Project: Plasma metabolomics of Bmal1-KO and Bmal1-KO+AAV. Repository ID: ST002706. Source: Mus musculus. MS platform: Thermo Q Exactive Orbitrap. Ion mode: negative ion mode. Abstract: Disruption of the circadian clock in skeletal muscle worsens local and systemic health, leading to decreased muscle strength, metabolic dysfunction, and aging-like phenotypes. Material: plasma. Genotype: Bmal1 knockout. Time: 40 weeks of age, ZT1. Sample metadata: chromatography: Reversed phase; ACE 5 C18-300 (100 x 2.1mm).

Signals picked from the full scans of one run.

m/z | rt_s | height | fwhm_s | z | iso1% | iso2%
190.928 | 573 | 1.9e6 | 1 | 1 | 5 | 2
160.842 | 573 | 1.9e6 | 1 | - | - | -
162.839 | 573 | 1.9e6 | 1 | - | - | -
146.938 | 573 | 1.6e6 | 1 | - | - | -
170.871 | 573 | 1.0e6 | 1 | - | - | -
204.066 | 573 | 1.9e7 | 3 | 1 | 12 | 1
272.053 | 573 | 1.7e6 | 3 | 1 | 13 | 2
190.928 | 575 | 1.1e6 | 1 | - | - | -
146.938 | 575 | 9.2e5 | 1 | - | - | -
199.097 | 585 | 8.9e5 | 5 | 1 | 11 | -
198.113 | 587 | 3.2e6 | 3 | 1 | 10 | 1
321.043 | 592 | 3.0e7 | 3 | 1 | 17 | 4
198.113 | 592 | 3.1e6 | 3 | 1 | 10 | 1
389.030 | 592 | 1.9e6 | 3 | 1 | 18 | 5
159.102 | 592 | 4.6e6 | 3 | 1 | 9 | 1
174.956 | 594 | 1.3e6 | 140 | - | - | -
112.985 | 594 | 5.0e6 | 395 | - | - | -
144.045 | 595 | 2.2e7 | 3 | 1 | 10 | -
201.113 | 596 | 1.7e6 | 4 | 1 | 11 | 1
201.113 | 601 | 2.0e6 | 3 | 1 | 11 | 1
309.101 | 602 | 9.2e5 | 3 | 1 | 14 | 4
377.069 | 606 | 9.7e5 | 2 | 1 | 21 | 4
230.056 | 607 | 9.5e5 | 2 | 1 | 12 | 1
209.036 | 608 | 2.6e6 | 3 | 1 | 8 | -
305.087 | 609 | 1.7e7 | 2 | 1 | 15 | 3
304.081 | 609 | 1.4e6 | 2 | - | - | -
141.049 | 609 | 1.2e8 | 3 | 1 | 8 | 1
97.059 | 609 | 1.1e6 | 3 | 1 | 8 | -
140.043 | 609 | 4.9e6 | 3 | - | - | -
444.157 | 609 | 1.9e6 | 2 | 1 | 24 | 6
282.124 | 610 | 2.2e6 | 3 | 1 | 10 | -
119.050 | 610 | 3.5e6 | 3 | 1 | 8 | -
561.244 | 611 | 2.1e7 | 2 | 1 | 31 | 7
163.040 | 611 | 4.4e6 | 3 | 1 | 11 | -
261.043 | 611 | 1.3e6 | 3 | 1 | 12 | -
206.045 | 611 | 1.8e8 | 3 | 1 | 11 | 1
280.118 | 611 | 1.1e8 | 3 | 1 | 16 | -
583.226 | 611 | 1.3e7 | 2 | 1 | 31 | 7
137.024 | 611 | 2.8e6 | 4 | 1 | 8 | -
349.109 | 611 | 1.0e6 | 4 | - | - | -
348.106 | 612 | 6.1e6 | 4 | - | - | -
319.129 | 612 | 1.8e6 | 3 | 1 | 18 | 3
305.087 | 613 | 2.1e6 | 2 | 1 | 15 | 4
173.118 | 613 | 4.4e6 | 3 | 1 | 10 | 1
200.129 | 614 | 2.2e6 | 3 | 1 | 11 | -
174.956 | 624 | 1.2e6 | 81 | - | - | -
159.102 | 625 | 1.1e6 | 3 | 1 | 9 | 1
215.128 | 636 | 1.7e6 | 3 | 1 | 12 | 1
242.176 | 642 | 1.5e6 | 3 | 1 | 14 | 1
157.087 | 646 | 1.3e6 | 5 | 1 | 9 | 1
391.212 | 648 | 6.8e6 | 3 | 1 | 24 | 4
222.113 | 655 | 1.5e6 | 3 | 1 | 13 | 1
298.126 | 663 | 5.2e6 | 3 | 1 | 13 | 2
156.066 | 663 | 4.9e7 | 3 | 1 | 8 | 1
230.139 | 663 | 2.1e7 | 3 | 1 | 12 | 1
483.268 | 663 | 1.8e6 | 2 | 1 | 24 | 5
187.134 | 665 | 2.1e6 | 3 | 1 | 10 | 1
329.233 | 666 | 1.0e6 | 3 | 1 | 20 | 3
344.153 | 668 | 2.9e6 | 3 | 1 | 19 | 4
229.144 | 668 | 1.9e6 | 3 | 1 | 10 | 1
335.059 | 673 | 1.8e6 | 3 | 1 | 18 | 4
329.233 | 673 | 1.1e6 | 3 | 1 | 20 | 2
359.189 | 673 | 8.7e5 | 4 | 1 | 21 | 4
179.071 | 677 | 2.1e6 | 3 | 1 | 6 | -
407.279 | 678 | 9.2e5 | 3 | 1 | 27 | 5
226.144 | 687 | 1.1e6 | 3 | 1 | 13 | 1
187.134 | 688 | 2.6e6 | 3 | 1 | 11 | 1
188.951 | 690 | 1.7e6 | 3 | 1 | 9 | 66
332.111 | 693 | 6.8e6 | 6 | 1 | 17 | 3
189.774 | 694 | 8.7e5 | 1 | - | - | -
838.349 | 694 | 1.7e6 | 2 | 1 | 44 | 13
551.236 | 694 | 1.5e7 | 3 | 1 | 32 | 7
190.051 | 695 | 4.1e8 | 3 | 1 | 11 | 1
264.123 | 695 | 1.9e8 | 3 | 1 | 16 | 2
529.254 | 695 | 3.8e7 | 2 | 1 | 32 | 7
147.045 | 695 | 1.1e7 | 3 | 1 | 11 | -
91.055 | 695 | 1.5e6 | 3 | - | - | -
568.265 | 695 | 1.5e7 | 2 | 1 | 33 | 7
590.247 | 695 | 4.8e6 | 2 | 1 | 34 | 8
607.276 | 696 | 4.7e6 | 2 | 1 | 35 | 9
629.258 | 696 | 2.2e6 | 2 | 1 | 35 | 9
142.066 | 696 | 8.6e5 | 2 | 1 | 13 | -
229.061 | 696 | 4.3e7 | 3 | 1 | 13 | 1
303.134 | 696 | 3.6e7 | 3 | 1 | 17 | 2
91.003 | 696 | 3.3e6 | 834 | 1 | 4 | -
89.024 | 696 | 1.9e6 | 101 | - | - | -
371.122 | 697 | 2.0e6 | 3 | 1 | 20 | 4
243.160 | 699 | 2.0e6 | 3 | 1 | 14 | 2
174.956 | 701 | 1.1e6 | 88 | 1 | 4 | -
201.149 | 703 | 9.4e5 | 3 | 1 | 12 | 1
329.233 | 708 | 1.0e6 | 4 | 1 | 20 | 3
604.324 | 712 | 1.1e6 | 3 | 1 | 31 | 8
257.175 | 728 | 1.5e6 | 3 | 1 | 16 | 2
213.149 | 730 | 1.8e6 | 3 | 1 | 13 | 1
293.175 | 735 | 3.0e6 | 3 | 1 | 18 | 2
313.238 | 743 | 1.5e6 | 3 | 1 | 19 | 2
595.288 | 747 | 1.2e6 | 3 | 1 | 31 | 7
619.288 | 750 | 3.4e6 | 3 | 1 | 31 | 8
595.288 | 757 | 8.9e5 | 3 | 1 | 30 | 7
619.288 | 758 | 2.3e6 | 3 | 1 | 31 | 7
420.250 | 760 | 5.5e6 | 3 | 1 | 25 | 4
374.244 | 760 | 1.5e6 | 3 | 1 | 23 | 3
474.262 | 761 | 8.9e5 | 3 | 1 | 26 | -
512.298 | 762 | 2.8e6 | 3 | 1 | 26 | 5
239.128 | 764 | 9.5e5 | 3 | 1 | 15 | 2
538.314 | 767 | 1.1e6 | 5 | 1 | 28 | -
562.314 | 767 | 3.1e6 | 3 | 1 | 31 | 7
586.314 | 768 | 1.5e6 | 3 | 1 | 31 | 8
239.165 | 772 | 2.2e6 | 3 | 1 | 15 | 1
293.175 | 773 | 4.8e6 | 3 | 1 | 19 | 2
538.314 | 776 | 7.5e6 | 5 | 1 | 28 | 6
265.147 | 778 | 1.0e6 | 5 | 1 | 14 | 4
476.278 | 780 | 1.4e7 | 3 | 1 | 26 | 5
544.265 | 780 | 8.6e5 | 3 | 1 | 26 | 6
500.277 | 781 | 1.3e7 | 3 | 1 | 29 | 5
524.277 | 782 | 1.3e7 | 3 | 1 | 31 | 5
632.317 | 786 | 1.6e6 | 4 | - | - | -
564.330 | 787 | 5.6e7 | 4 | 1 | 30 | 6
588.329 | 787 | 1.7e7 | 4 | 1 | 33 | 7
612.329 | 788 | 9.1e6 | 3 | 1 | 35 | 7
524.277 | 788 | 8.8e6 | 3 | 1 | 29 | 6
476.277 | 789 | 1.5e7 | 3 | 1 | 25 | 5
500.277 | 789 | 1.1e7 | 3 | 1 | 27 | 5
526.315 | 792 | 2.4e6 | 3 | 1 | 28 | 5
612.329 | 794 | 2.0e7 | 2 | 1 | 35 | 7
588.329 | 794 | 2.8e7 | 3 | 1 | 33 | 7
564.329 | 796 | 9.0e7 | 5 | 1 | 30 | 6
567.338 | 796 | 9.1e5 | 5 | 1 | 13 | -
504.304 | 797 | 1.1e6 | 5 | - | - | -
632.317 | 798 | 1.6e6 | 5 | 1 | 33 | 8
452.278 | 802 | 9.1e5 | 3 | 1 | 24 | 4
89.024 | 804 | 1.5e6 | 94 | - | - | -
194.082 | 805 | 1.4e7 | 3 | 1 | 11 | 1
590.345 | 808 | 3.4e6 | 4 | 1 | 32 | 7
614.345 | 808 | 9.0e5 | 3 | 1 | 36 | 9
241.180 | 808 | 8.9e5 | 3 | 1 | 15 | 1
540.329 | 812 | 2.8e7 | 4 | 1 | 28 | 5
608.317 | 812 | 1.3e6 | 4 | 1 | 29 | 6
452.278 | 814 | 9.5e6 | 3 | 1 | 24 | 4
478.293 | 815 | 1.7e6 | 3 | 1 | 26 | -
590.345 | 817 | 7.2e6 | 4 | 1 | 33 | 7
295.227 | 818 | 1.7e6 | 3 | 1 | 19 | 2
311.168 | 818 | 1.1e6 | 13 | 1 | 20 | -
277.144 | 819 | 1.5e6 | 3 | 1 | 17 | 2
850.559 | 819 | 1.0e6 | 23 | 1 | 53 | 21
608.317 | 821 | 1.7e6 | 9 | 1 | 28 | 7
480.304 | 823 | 1.4e6 | 6 | 1 | 28 | -
540.329 | 823 | 1.1e8 | 5 | 1 | 28 | 6
566.345 | 825 | 6.0e6 | 4 | 1 | 30 | 6
478.293 | 825 | 3.6e6 | 3 | 1 | 28 | -
297.243 | 828 | 2.1e6 | 3 | 1 | 20 | 3
566.345 | 834 | 4.7e7 | 4 | 1 | 30 | 6
634.332 | 834 | 1.6e6 | 6 | - | - | -
343.227 | 837 | 1.7e6 | 3 | 1 | 24 | 3
526.351 | 840 | 1.1e6 | 5 | 1 | 27 | 6
319.227 | 842 | 7.3e6 | 3 | 1 | 22 | 3
221.154 | 845 | 9.0e6 | 3 | 1 | 15 | 1
850.559 | 846 | 1.2e6 | 57 | 1 | 53 | 21
830.590 | 846 | 9.1e5 | 63 | 1 | 53 | 20
325.184 | 846 | 1.0e6 | 17 | - | - | -
554.345 | 849 | 1.1e6 | 4 | 1 | 29 | 6
592.361 | 850 | 3.3e6 | 4 | 1 | 33 | 7
554.345 | 856 | 4.3e6 | 4 | 1 | 30 | 6
233.154 | 859 | 2.3e6 | 3 | 1 | 16 | 2
480.309 | 877 | 6.2e6 | 3 | 1 | 26 | 5
568.361 | 880 | 6.7e6 | 5 | 1 | 30 | 6
146.938 | 887 | 9.1e5 | 53 | 1 | 2 | -
269.131 | 887 | 1.3e6 | 85 | 1 | 16 | -
636.348 | 890 | 1.3e6 | 8 | 1 | 32 | -
568.361 | 891 | 5.5e7 | 5 | 1 | 30 | 6
311.201 | 896 | 1.3e6 | 3 | 1 | 21 | 3
594.376 | 897 | 2.8e6 | 4 | 1 | 32 | 7
399.274 | 914 | 7.0e6 | 3 | 1 | 25 | 4
301.217 | 925 | 2.2e6 | 3 | 1 | 22 | 3
582.377 | 930 | 9.8e5 | 6 | 1 | 30 | 7
277.217 | 933 | 2.5e6 | 3 | 1 | 19 | 2
802.559 | 937 | 3.8e6 | 116 | - | - | -
826.559 | 945 | 2.8e6 | 52 | 1 | 49 | -
803.563 | 945 | 1.9e6 | 113 | - | - | -
395.219 | 949 | 1.7e6 | 4 | 1 | 26 | 4
327.232 | 950 | 2.5e7 | 3 | 1 | 24 | 3
401.290 | 963 | 2.6e6 | 4 | 1 | 24 | 4
303.232 | 964 | 2.7e7 | 3 | 1 | 22 | 3
371.219 | 964 | 1.9e6 | 4 | 1 | 23 | 3
329.248 | 973 | 1.1e6 | 3 | 1 | 25 | 3
596.392 | 975 | 1.3e6 | 7 | 1 | 32 | 7
325.238 | 979 | 1.3e6 | 3 | 1 | 22 | -
279.232 | 979 | 3.7e7 | 3 | 1 | 20 | 2
347.219 | 979 | 2.6e6 | 4 | 1 | 21 | 3
283.264 | 985 | 1.0e6 | 10 | 1 | 20 | -
329.248 | 994 | 2.7e6 | 3 | 1 | 24 | 3
305.248 | 1000 | 1.0e6 | 3 | 1 | 22 | 3
830.590 | 1016 | 1.9e6 | 65 | 1 | 50 | -
116.928 | 1019 | 1.5e6 | 18 | - | - | -
84.008 | 1022 | 1.6e6 | 4 | 1 | 3 | 1
